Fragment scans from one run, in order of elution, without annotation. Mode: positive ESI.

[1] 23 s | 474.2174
86.0973 32
87.0987 4
91.0368 1
98.0581 1
127.0459 1
129.0725 1
132.1016 100
132.1555 2
133.0611 2
133.1053 11
145.0482 7
147.0519 2
163.0604 6
182.0370 1
210.1264 1
280.1000 1
283.0312 1
290.0134 1
294.1092 1
325.1090 1
365.0925 1

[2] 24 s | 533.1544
97.0291 2
115.0393 2
145.0481 2
152.0251 2
170.0337 4
182.0324 18
183.0340 2
191.0377 43
192.0407 2
200.0433 27
201.0436 2
209.0486 2
242.0507 2
251.0612 3
261.0300 9
263.0599 33
272.0653 44
273.0669 2
279.0383 11
281.0704 25
284.0607 1
302.0766 3
321.0487 14
322.0529 4
323.0770 2
332.0861 3
333.0432 2
344.0839 14
353.0901 44
354.0967 3
362.0972 100
363.0587 5
363.0989 12
381.0703 4
399.0800 1
405.0681 1

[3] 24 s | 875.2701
281.0650 1
353.0906 6
362.0966 100
363.0992 7
364.0938 3
529.1357 1
533.1529 13
533.6574 6
534.1583 1

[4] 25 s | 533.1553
97.0275 4
127.0417 2
158.9944 2
161.0269 4
170.0352 4
173.0260 3
182.0334 28
191.0381 55
192.0381 2
193.0341 3
200.0443 35
201.0074 2
209.0531 3
237.0257 3
242.0547 4
243.0178 2
251.0582 4
261.0280 8
263.0588 32
272.0647 43
279.0402 14
281.0705 29
282.0786 3
293.0668 2
302.0749 3
303.0346 2
321.0490 17
323.0810 3
332.0869 5
344.0872 11
353.0897 38
354.0942 3
362.0971 100
363.0629 4
363.0982 6
381.0694 8

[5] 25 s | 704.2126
127.0392 1
145.0486 4
163.0596 14
164.0622 1
272.0647 2
281.0718 2
325.1129 5
343.1221 1
353.0903 5
362.0965 26
363.0979 2
365.1051 100
366.1097 7

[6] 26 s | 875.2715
353.0927 5
362.0966 100
363.1011 10
364.0927 2
533.1539 11
533.6569 5
534.1571 2

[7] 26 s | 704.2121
127.0380 1
145.0498 5
163.0597 14
164.0632 1
263.0603 1
272.0657 2
281.0700 2
325.1118 5
343.1238 1
353.0913 5
362.0964 27
363.0987 2
365.1053 100
366.1102 7

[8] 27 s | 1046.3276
145.0492 1
163.0589 6
204.0855 1
325.1129 5
343.1239 5
353.0898 1
360.1506 1
362.0974 100
363.0973 9
364.0947 2
365.1051 18
533.1539 37
533.6568 17
534.1575 7
534.6583 2
704.2103 1

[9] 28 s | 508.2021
93.0702 1
103.0375 1
103.0526 4
108.0534 3
115.0502 1
118.0648 2
120.0802 100
120.1231 2
121.0830 15
127.0412 2
131.0503 6
138.0529 2
144.0655 2
145.0513 3
149.0592 7
166.0862 67
166.1383 1
167.0894 9
186.0742 1
189.0044 1
204.0827 2
225.0078 2
261.0371 1
266.0594 1
289.9370 2
365.1006 15

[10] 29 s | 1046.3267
163.0609 4
325.1135 7
343.1248 2
360.1481 1
362.0963 100
363.0985 8
365.1061 17
366.1330 1
533.1541 44
533.6558 17
534.1551 4
534.6612 2
704.2074 1

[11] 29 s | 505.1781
91.0386 3
91.0542 2
109.0279 3
119.0641 2
120.0800 99
120.1221 2
121.0819 5
127.0380 5
131.0473 7
145.0485 5
149.0578 9
153.0003 2
163.0569 14
166.0857 100
167.0683 2
231.0151 2
337.1108 2
362.0907 2
487.1856 2

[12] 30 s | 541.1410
97.0269 8
117.0567 6
127.0391 13
145.0503 17
163.0625 6
168.9545 5
185.0962 6
198.9683 16
200.0484 6
216.9791 8
228.9770 6
232.0301 6
234.9928 12
252.0450 5
259.0016 6
271.0516 6
275.0080 6
277.0013 100
278.0009 12
280.0515 10
288.9976 12
292.0472 5
293.0107 6
295.0122 20
300.9958 10
307.0081 10
317.0097 5
319.0154 8
337.0230 32
361.0725 8
365.1012 9
370.0907 13
379.0311 39
381.0366 7
397.0389 31
415.0581 8

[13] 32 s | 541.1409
97.0272 8
127.0449 15
163.0578 13
174.9694 16
186.9655 11
198.9697 12
208.0282 11
210.9668 9
216.9823 12
223.9763 7
228.9812 18
261.0264 8
271.0407 14
275.0012 13
275.9862 9
276.9987 100
278.0043 25
279.0067 14
279.0458 9
280.0536 8
281.0576 8
289.0022 14
293.0159 8
295.0103 21
331.0224 13
337.0226 36
338.0292 8
339.0249 8
343.0136 8
352.0830 8
365.1036 8
379.0330 43
381.0355 8
395.0445 13
397.0423 53
456.0507 9

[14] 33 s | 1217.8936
163.0578 6
191.0443 1
204.0891 4
323.0789 1
325.1141 4
343.1217 9
344.1260 4
360.1521 7
362.0976 100
363.0949 7
364.0970 2
365.1056 12
366.1107 5
381.0876 1
383.0911 1
388.0980 1
443.0980 2
512.1967 1
513.2222 3
533.1527 80
533.6576 38
534.1597 8
534.6558 5
535.1636 2
685.2591 1
704.2155 14
704.7139 5
705.2160 2
705.7139 4
707.2303 2
708.2426 1
709.2010 2
711.2120 2
729.1779 1
876.2961 9
877.3150 2

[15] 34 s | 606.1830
191.0382 19
200.0430 11
204.0878 11
218.0940 8
219.0171 7
242.0573 9
243.0275 5
249.0255 5
254.8639 5
255.0671 5
262.0316 5
263.0765 9
264.0682 10
265.1437 6
268.0840 5
273.0723 5
279.0281 6
281.0717 21
289.1558 7
314.0828 8
321.0490 8
337.0294 7
353.0877 37
354.1010 7
362.0951 100
363.1053 6
365.0995 19
399.0808 5
425.0962 6
426.1124 8
435.1358 19
435.1734 9

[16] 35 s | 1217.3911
163.0580 3
204.0847 4
223.0308 2
263.0584 1
325.1125 9
326.1140 2
343.1228 9
360.1467 11
362.0970 91
363.1005 9
364.0972 3
365.1057 18
366.1146 4
367.0793 2
381.0801 2
435.1222 3
505.0818 2
512.1892 2
528.1410 2
533.1536 100
533.6537 35
534.1487 8
534.6608 2
535.1663 7
535.6587 2
606.1705 2
704.2240 5
704.7148 8
705.2103 3
705.7221 2
707.2145 2
723.1817 2
730.2303 2
876.2930 9
877.2870 3
878.3156 3

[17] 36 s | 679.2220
261.0294 1
277.0048 1
302.0108 1
330.1498 1
337.0508 1
337.1031 11
338.1031 1
362.0948 4
365.1056 100
366.1108 12
366.1555 2
367.1098 5
519.0807 1

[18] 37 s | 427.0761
98.9794 6
113.0474 7
115.0213 7
127.0394 9
142.9997 15
158.9986 7
164.0228 9
170.9956 15
182.9972 11
185.0079 6
187.0152 5
189.0060 21
190.0123 6
191.0377 13
195.0157 9
201.0061 21
203.0200 5
207.0164 6
208.0219 6
209.0184 5
219.0162 5
219.0391 6
227.9657 6
231.0187 13
237.0322 11
245.0625 8
246.0004 7
261.0293 100
262.0276 6
273.0881 5
279.0394 98
280.0396 6
297.0515 14
321.0512 6

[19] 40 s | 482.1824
140.0681 100
141.0670 6
154.9781 6
187.9858 5
194.9877 5
208.9454 6
234.9921 7
235.9947 5
248.0128 10
261.0298 10
274.9848 5
278.9917 5
279.0293 5
293.0291 7
299.9833 4
320.9862 5
349.0660 5
365.1029 5
365.1692 5
366.1077 12
425.9212 5

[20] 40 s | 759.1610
192.0237 7
208.0206 6
217.9759 7
241.9801 5
261.0254 9
279.0403 39
280.0162 6
291.0358 8
297.0496 7
321.0516 48
322.0524 12
362.0930 7
365.1117 15
381.0721 5
386.0315 6
393.0756 6
399.0974 7
402.0439 6
417.0486 40
418.0568 6
419.0432 14
435.0621 47
435.1217 5
436.0755 6
436.1080 7
437.0550 26
441.0908 8
483.1028 100
484.1009 13
484.1497 9
484.1923 10
485.1050 8
513.1036 8
543.1179 8
603.1456 66
604.1470 19

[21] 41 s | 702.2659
85.0307 2
127.0392 3
145.0481 7
163.0593 22
163.0949 1
164.0612 3
182.0318 3
191.0382 2
263.0596 3
272.0633 9
279.0444 2
281.0721 5
321.0464 1
325.1122 14
326.1152 2
343.1238 6
344.0859 2
353.0932 16
354.0890 2
362.0969 100
363.0944 5
364.0959 1
365.1066 16
533.1511 2

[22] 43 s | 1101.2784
321.0469 7
322.0572 5
360.1466 6
363.0953 7
365.1104 32
366.1304 6
417.0444 15
418.0506 5
419.1906 5
434.0645 6
435.0573 21
436.0624 7
437.0518 5
445.0494 4
466.0353 4
483.1000 40
485.1030 6
543.1195 8
587.0719 5
603.1438 100
604.1404 14
605.1326 4
605.1805 6
609.5705 8
661.1725 5
684.6218 6
723.1803 31
736.0406 6
737.1791 5
757.1326 5
759.1587 28
760.1799 10
761.1560 17
761.4929 5
763.1741 8
769.1553 5

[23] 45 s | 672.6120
161.0290 5
162.0118 4
182.0335 4
191.0407 8
200.0425 15
221.0479 5
227.0485 5
242.0521 5
248.0044 5
261.0265 7
263.0611 26
268.0364 8
272.0632 14
279.0340 13
281.0716 23
290.0015 6
321.0482 15
353.0928 31
362.0977 100
363.1076 4
365.1018 10
366.1445 5
381.0672 5
381.9915 5
410.8922 4
418.0496 4
423.0762 4
428.0063 5
478.9850 5
622.0202 10

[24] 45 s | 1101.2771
321.0555 14
343.1243 8
363.0932 9
365.1044 24
399.0893 7
417.0431 28
419.0435 11
435.0601 29
437.0466 7
471.3215 5
479.0430 7
483.1023 25
484.0928 10
489.0409 6
510.0327 6
533.1505 8
581.0760 7
589.1404 8
603.1427 100
604.1470 17
639.5682 5
653.4745 6
682.6742 7
707.0585 5
710.9063 6
723.1779 15
758.1990 5
759.1628 28
760.1700 13
761.1611 13
762.1616 7
773.5838 6
804.5887 6
1034.9506 6

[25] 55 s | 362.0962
81.0333 42
86.0313 34
97.0283 29
98.9726 32
125.9988 50
145.0534 34
147.0127 33
153.9958 44
156.0100 31
182.0328 72
191.0340 100
195.9713 30
203.0500 53
218.8706 33
219.0166 51
229.1125 26
229.9258 35
232.9814 34
233.0498 33
236.9405 27
247.9318 42
250.9740 27
262.0714 33
279.0410 70
281.0695 45
307.7997 27
313.9442 29
325.0527 36

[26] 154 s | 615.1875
280.1002 2
301.0719 16
337.1039 100
337.1572 2
338.1115 17
338.1514 3
339.1164 2
381.4041 2
387.1520 2
414.0175 2
416.0086 2
439.3874 2
461.0854 2
491.8163 2
527.7574 2
531.5769 2
534.0428 2

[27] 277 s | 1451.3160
164.1066 20
183.1514 14
200.1307 12
277.1912 68
279.1945 9
305.1888 100
306.1906 21
310.2408 13
323.1923 13
341.2040 11
354.1766 20
423.2926 9
453.2497 11
502.3014 9
515.3220 62
515.4020 9
516.3426 15
552.3138 11
666.3663 9
718.4599 8
762.4406 8
854.4535 11
934.5099 8
1143.6576 16
1296.5591 9
1361.2953 10
1417.5493 11
1435.0461 8
1437.0588 26
1437.3075 37
1437.5457 46
1437.7939 38
1438.0522 35
1438.3165 10
1439.0573 9
1446.3230 10

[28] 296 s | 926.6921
101.0682 11
115.0878 10
126.0565 11
129.1010 21
183.1464 31
198.1229 19
200.1461 15
211.1454 41
212.1464 16
217.1355 13
226.1183 100
227.1252 14
230.1141 17
245.1249 11
257.1238 14
323.1696 21
327.1673 17
328.1492 11
339.2050 30
345.1788 34
346.1823 15
354.1786 20
355.1930 10
436.2603 17
453.2498 13
481.2966 10
487.2267 10
487.2809 11
507.2219 16
549.3422 10
555.3208 11
625.3796 10
640.3640 12
697.3732 10
753.4551 14
771.4288 10

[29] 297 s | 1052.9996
138.0532 13
169.1327 19
180.1120 15
183.1488 27
197.1271 13
198.1220 25
200.1383 17
211.1440 52
212.1451 15
217.1328 16
226.1151 100
226.1532 15
227.1219 16
280.1668 13
309.1553 14
323.1742 38
327.1658 21
354.1799 34
366.1400 19
388.1623 15
408.2723 14
426.2327 20
436.2534 21
437.2589 17
448.2362 15
453.2341 14
470.2455 16
507.2300 26
511.2887 23
565.3194 12
598.3140 22
624.3661 13
625.3723 13
680.3386 12
911.5176 12
947.5466 12

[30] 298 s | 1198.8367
129.1022 14
138.0577 16
183.1483 30
198.1230 31
211.1436 42
226.1191 100
226.1501 18
245.1302 13
260.1136 14
309.1553 17
323.1723 46
324.1744 14
327.1664 18
339.2068 13
342.1895 15
366.1417 16
396.2288 14
422.2418 21
436.2540 56
437.2605 24
440.2504 15
452.2872 18
470.2497 24
493.2809 13
507.2198 20
511.2870 40
598.3079 17
624.3698 33
687.3825 100
687.8771 49
688.3825 21
697.3696 14
834.5172 16
893.5021 19
1059.6102 26
1060.6084 19

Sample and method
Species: Homo sapiens
MS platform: maXis
This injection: material: breast milk; clinical group: healthy; extract: methanol-water (4:1); method: positive ESI, C18 RP-UPLC, maXis Impact, 5 uL injection
Tags: breast milk, GNPS, SEED CMI
Accession: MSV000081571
